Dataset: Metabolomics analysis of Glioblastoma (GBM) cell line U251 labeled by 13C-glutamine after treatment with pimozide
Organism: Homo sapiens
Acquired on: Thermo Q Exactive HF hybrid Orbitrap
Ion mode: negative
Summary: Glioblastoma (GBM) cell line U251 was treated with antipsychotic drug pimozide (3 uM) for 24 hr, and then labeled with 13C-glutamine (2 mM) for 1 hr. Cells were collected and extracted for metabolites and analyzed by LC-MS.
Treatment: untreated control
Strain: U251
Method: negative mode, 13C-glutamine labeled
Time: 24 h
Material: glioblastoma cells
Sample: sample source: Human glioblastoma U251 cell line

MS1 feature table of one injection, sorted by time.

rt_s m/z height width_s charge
427 807.922 1.9e5 1 -
427 109.986 4.1e5 7 -
427 213.077 2.5e5 1 -
427 181.976 9.6e5 21 -
427 413.970 1.3e6 18 -
427 563.960 6.4e5 15 -
427 705.941 2.0e5 5 -
428 495.972 7.8e5 15 1
428 659.975 2.0e5 1 -
428 156.028 2.3e5 3 -
428 713.948 2.3e5 3 -
428 355.058 2.3e5 2 -
428 555.006 2.3e5 2 -
428 577.973 3.7e5 6 -
428 423.044 7.3e5 3 -
428 469.050 6.0e5 2 -
428 636.006 5.1e5 2 -
428 344.032 2.5e5 2 -
428 650.021 2.2e5 1 -
428 292.003 2.2e5 2 -
428 213.080 1.8e5 2 -
429 554.002 1.1e6 2 -
429 500.030 7.5e5 3 1
429 478.049 5.7e5 3 -
429 491.031 5.4e5 3 -
429 621.990 5.3e5 3 -
429 532.020 4.7e5 2 -
429 415.078 4.1e5 3 -
429 487.018 3.6e5 2 -
429 600.007 2.7e5 2 -
429 559.019 2.6e5 2 -
429 614.025 2.2e5 2 -
429 505.047 2.1e5 1 -
429 350.040 9.5e5 2 -
429 432.043 3.8e5 3 -
429 441.997 3.3e5 4 -
429 412.019 2.4e5 2 -
429 591.986 1.9e5 2 -
429 582.033 1.7e5 2 -
429 142.012 8.5e5 3 -
429 509.985 4.1e5 5 -
429 568.018 6.6e5 2 -
429 703.992 2.0e5 3 -
429 74.025 3.7e5 3 -
429 116.972 2.2e5 2 -
430 738.888 2.0e5 2 -
431 196.947 2.6e5 6 -
431 161.046 3.6e5 3 -
431 660.934 1.9e5 2 -
431 293.049 1.8e5 2 -
432 592.946 2.1e5 1 -
433 60.016 1.8e5 1 -
433 374.969 2.3e5 4 -
433 210.962 1.8e5 4 -
433 96.970 4.1e5 6 -
433 304.965 2.3e5 2 -
433 130.087 1.6e5 3 -
434 254.926 2.5e5 3 -
434 236.978 5.1e5 4 -
434 168.991 4.5e5 6 -
434 603.983 1.6e5 2 -
434 472.003 1.7e5 1 -
434 443.971 1.7e5 2 -
435 389.999 6.0e5 2 -
435 526.997 5.8e5 5 -
435 457.987 2.8e5 2 -
435 404.016 2.4e5 2 -
435 609.000 2.3e5 2 -
435 307.997 1.2e6 4 -
435 439.977 6.0e5 4 -
435 521.980 4.8e5 5 -
435 375.984 4.4e5 3 -
435 468.008 3.4e5 4 -
435 507.964 3.4e5 2 -
435 535.995 3.1e5 4 -
435 336.028 1.9e5 1 -
435 589.968 1.8e5 2 -
435 474.983 1.7e5 4 -
435 322.013 9.3e5 4 -
435 453.993 8.0e5 4 1
435 400.021 3.5e5 4 -
435 594.984 3.0e5 2 -
435 74.025 4.7e5 1 -
435 389.015 1.7e5 2 -
435 459.010 9.3e5 4 -
435 473.025 4.5e5 4 -
435 405.038 3.9e5 4 -
435 541.012 3.6e5 4 -
435 512.981 3.5e5 5 -
435 306.008 2.0e5 3 -
435 138.971 1.8e5 1 -
435 391.022 1.6e6 4 -
435 240.010 1.4e6 4 -
435 386.005 1.3e6 4 1
435 254.026 7.9e5 3 -
435 300.069 7.4e5 2 -
435 444.994 7.3e5 5 -
435 573.040 1.8e5 3 -
435 310.022 1.7e5 1 -
435 387.114 4.9e5 3 -
435 284.098 4.9e5 2 -
436 174.027 2.2e5 2 -
436 435.059 1.8e5 2 -
436 278.087 1.2e6 2 -
436 169.031 5.7e5 3 -
436 368.055 4.3e5 3 -
436 305.006 4.0e5 4 -
436 321.101 3.7e5 2 -
436 132.049 2.1e5 2 -
436 436.043 2.0e5 1 -
436 187.997 2.0e5 1 -
436 451.081 1.8e5 2 -
436 88.040 1.6e5 1 -
436 240.028 5.2e5 4 -
436 392.980 3.5e5 4 -
436 516.130 3.4e5 2 -
436 568.024 2.7e5 2 -
436 170.034 2.5e5 2 -
436 99.045 1.9e5 1 -
436 337.064 1.5e6 2 -
436 171.038 1.1e6 3 -
436 273.070 8.7e5 2 -
436 295.052 5.1e5 3 -
436 238.021 3.9e5 3 -
436 362.055 3.4e5 2 -
436 533.096 2.7e5 2 -
436 221.054 2.4e5 2 -
436 319.094 2.3e5 1 -
436 147.043 2.2e5 2 -
436 319.021 1.8e5 1 -
436 94.981 1.8e5 1 -
436 430.042 1.7e5 2 -
436 519.068 1.7e5 2 -
436 237.019 8.8e5 4 -
436 74.025 7.3e5 2 -
436 345.089 5.9e5 2 1
436 340.073 4.4e5 2 1
436 538.112 3.6e5 2 -
436 560.095 3.2e5 2 -
436 363.039 2.9e5 3 -
436 514.051 2.3e5 2 -
436 360.048 2.3e5 2 -
436 543.129 2.0e5 2 -
436 173.957 1.8e5 1 -
436 105.066 5.7e5 3 -
436 427.032 5.4e5 2 -
436 318.091 4.9e5 2 -
436 511.114 3.2e5 1 -
436 152.060 2.8e5 2 -
436 167.018 2.8e5 2 -
436 103.015 2.5e5 6 -
436 230.007 2.3e5 2 -
436 145.051 2.2e5 2 -
436 555.079 2.2e5 2 -
436 100.934 1.9e5 2 -
436 155.072 1.8e5 2 -
436 311.024 1.6e5 2 -
436 437.065 8.5e5 2 -
436 154.947 3.0e5 2 -
436 207.049 2.7e5 2 -
436 465.233 2.3e5 3 -
436 469.229 2.3e5 2 -
436 494.148 1.9e5 0 -
436 372.992 1.6e5 3 -
437 228.049 1.6e6 3 1
437 250.031 1.3e6 3 1
437 432.049 1.3e6 3 1
437 257.006 1.2e6 3 -
437 359.044 1.2e6 2 -
437 251.989 9.1e5 4 -
437 323.107 7.2e5 2 1
437 324.993 6.7e5 4 -
437 307.012 6.5e5 4 -
437 500.036 6.2e5 3 -
437 218.047 6.1e5 3 -
437 131.045 5.6e5 3 -
437 367.072 4.6e5 2 -
437 333.155 4.1e5 4 -
437 380.035 4.1e5 2 -
437 187.043 3.9e5 3 -
437 505.052 3.8e5 3 -
437 189.039 3.8e5 2 -
437 358.054 3.7e5 2 -
437 339.009 3.2e5 3 -
437 193.017 3.1e5 2 -
437 321.028 3.0e5 3 -
437 224.989 3.0e5 2 -
437 385.052 3.0e5 1 -
437 495.019 2.8e5 2 -
437 453.234 2.8e5 4 -
437 87.009 2.7e5 4 -
437 344.085 2.6e5 2 -
437 406.996 2.5e5 3 -
437 322.103 2.4e5 1 -
437 308.016 2.3e5 3 -
437 374.999 2.3e5 3 -
437 481.229 2.2e5 4 -
437 232.063 2.2e5 2 -
437 195.051 2.1e5 2 -
437 401.980 2.1e5 3 -
437 332.034 1.8e5 1 -
437 174.955 1.7e5 1 -
437 460.968 1.7e5 1 -
437 395.192 4.6e5 4 -
437 407.192 4.0e5 4 -
437 379.197 3.5e5 4 -
437 235.024 3.2e5 3 -
437 391.197 2.9e5 4 -
437 387.964 2.6e5 4 -
437 446.064 2.6e5 2 -
437 582.039 2.5e5 2 -
437 321.155 2.5e5 3 -
437 338.066 2.4e5 2 -
437 253.041 2.4e5 1 -
437 336.071 2.1e5 2 -
437 448.023 1.9e5 3 -
437 113.061 1.9e5 3 -
437 317.160 1.9e5 1 -
437 209.021 1.7e5 2 -
437 521.147 1.6e5 2 -
437 469.967 1.6e5 2 -
437 333.992 1.9e5 3 -
437 101.024 1.8e5 4 -
438 69.009 2.2e5 28 -
438 345.983 3.4e5 7 -
438 413.970 2.3e5 6 -
438 428.940 4.3e5 7 -
438 630.945 2.5e5 4 -
438 264.980 1.6e5 5 -
439 452.922 4.9e5 6 -
439 576.972 2.1e5 5 -
439 480.953 1.3e6 6 1
439 466.938 1.1e6 6 -
439 414.924 5.7e5 7 -
439 534.925 4.3e5 6 1
439 562.957 4.1e5 5 -
439 616.929 2.5e5 4 -
439 482.912 3.5e5 7 -
439 317.951 2.5e5 6 -
439 196.947 2.3e5 21 -
439 399.954 2.2e5 6 -
440 602.913 1.6e5 4 -
440 494.969 7.5e5 5 1
440 548.940 5.9e5 5 -
440 496.928 3.5e5 7 -
440 440.997 2.2e5 6 -
440 564.915 2.1e5 5 -
440 550.899 2.1e5 4 -
440 442.956 1.7e5 7 -
440 578.930 1.7e5 4 -
440 130.958 2.6e5 26 -
440 400.909 2.8e5 7 -
440 508.984 2.5e5 6 -
441 662.102 7.1e5 3 1
441 730.090 3.2e5 3 1
441 292.965 2.7e5 13 -
441 510.943 2.0e5 6 -
441 210.962 1.7e5 22 -
441 306.981 1.9e5 3 -
441 171.006 1.1e6 3 -
441 238.994 4.2e5 3 -
441 350.023 2.7e5 3 -
442 282.036 7.0e5 3 -
443 386.006 1.9e5 2 -
443 424.047 1.7e5 2 -
443 302.051 1.1e6 3 -
443 432.013 6.4e5 2 1
443 521.983 2.0e5 3 -
443 453.996 1.8e5 4 -
443 410.031 1.1e6 2 -
443 321.065 6.2e5 2 1
443 500.000 2.2e5 2 1
443 364.024 4.4e5 2 -
443 411.035 1.7e5 2 -
443 358.017 2.5e5 2 -
444 296.999 2.3e5 3 -
444 229.012 5.5e5 3 -
445 364.039 2.7e5 4 -
445 236.015 2.9e5 3 -
445 300.049 1.9e5 3 -
445 439.977 1.8e5 3 -
445 357.974 4.0e5 3 -
445 158.026 1.6e5 3 -
446 204.031 1.6e6 3 -
446 289.987 1.2e6 3 -
446 304.002 4.2e5 3 1
446 291.063 2.2e5 2 -
446 88.040 5.5e5 4 1
446 214.033 4.9e5 3 1
446 296.051 3.4e5 5 1
446 154.012 2.8e5 3 -
446 386.023 2.8e5 5 -
446 168.043 1.3e6 4 1
446 294.000 7.4e5 3 -
446 91.050 4.7e5 3 -
446 237.973 4.2e5 3 -
446 371.990 3.4e5 3 -
446 203.028 2.9e5 3 -
446 218.046 2.8e5 3 -
446 241.987 2.6e5 3 -
446 361.987 2.4e5 3 -
446 287.049 2.2e5 2 -
446 335.027 1.8e5 2 -
446 376.003 1.8e5 3 -
446 378.055 1.7e5 4 -
446 225.009 2.8e5 4 -
446 305.961 2.7e5 3 -
446 308.016 2.3e5 3 -
446 115.003 2.0e5 3 -
446 313.045 1.6e5 2 -
446 242.080 3.1e5 4 -
448 168.991 2.4e5 3 -
450 287.994 1.8e5 3 -
451 383.959 3.9e5 3 -
451 465.028 4.1e5 2 1
451 315.972 7.6e5 3 -
451 449.988 2.2e5 4 -
451 253.992 2.0e5 3 -
451 367.985 1.4e6 3 -
451 192.018 1.2e6 3 -
451 247.984 1.0e6 3 -
451 421.064 8.3e5 2 1
451 443.046 8.0e5 2 1
451 314.013 5.2e5 3 -
451 382.001 5.1e5 3 1
451 120.981 4.0e5 3 -
451 435.972 3.9e5 3 -
451 389.967 2.4e5 3 -
451 487.009 2.4e5 2 -
451 321.980 2.1e5 3 -
451 281.987 1.7e5 3 -
451 451.946 1.7e5 3 -
451 351.969 1.6e5 2 -
451 457.954 1.6e5 3 -
452 278.015 7.1e5 3 1
452 210.950 1.8e5 3 -
452 134.047 3.3e5 28 -
453 229.012 4.0e5 3 -
455 382.550 3.5e5 3 2
458 259.022 5.8e5 4 1
459 188.957 4.3e5 3 -
459 187.043 2.3e5 14 -
459 718.026 2.0e5 3 1
459 166.975 9.5e5 3 1
459 333.059 7.7e5 3 1
459 696.044 5.0e5 3 1
459 167.018 3.1e5 6 -
459 644.030 2.2e5 3 -
459 630.062 1.7e5 3 -
459 147.012 1.4e6 14 -
459 189.039 2.5e5 7 -
459 207.050 1.6e5 6 -
460 214.999 2.1e5 16 -
460 131.046 2.9e5 4 -
462 218.963 5.0e5 14 -
462 174.955 2.2e5 15 -
462 154.947 3.0e5 14 -
462 173.957 1.9e5 13 -
462 142.982 1.7e5 13 -
463 149.008 1.6e6 6 -
463 254.926 1.3e6 2 -
463 297.106 5.5e5 2 -
463 270.900 3.8e5 2 -
463 322.913 3.7e5 2 -
463 169.014 2.5e5 5 -
463 300.931 2.0e5 2 -
463 209.045 1.9e5 6 -
463 145.051 1.8e5 2 -
463 131.035 1.2e6 1 -
463 208.934 8.8e5 1 -
463 61.988 8.5e5 2 -
463 203.067 8.1e5 1 1
463 116.929 4.3e5 1 -
463 117.019 3.5e5 1 -
463 210.931 3.5e5 1 -
463 268.942 2.8e5 3 -
463 226.986 1.9e5 1 -
463 72.993 1.6e5 3 -
463 134.865 4.6e5 2 -
463 147.030 3.7e5 1 -
463 136.024 4.5e5 1 -
463 115.004 2.4e5 1 -
463 129.019 2.3e5 1 -
463 121.030 2.1e5 2 -
463 338.889 1.7e5 3 -
463 374.885 2.0e5 2 -
463 115.022 1.8e5 1 -
463 194.030 1.5e6 1 -
463 138.985 1.4e6 1 -
463 246.960 1.1e6 3 -
463 111.009 6.6e5 1 -
463 352.903 5.7e5 2 -
463 306.897 4.1e5 2 -
463 94.995 2.9e5 1 -
463 426.856 2.4e5 2 -
463 368.877 2.1e5 2 -
463 366.918 2.1e5 2 -
463 186.939 2.0e5 2 -
463 114.019 1.7e5 1 -
463 214.934 1.7e5 2 -
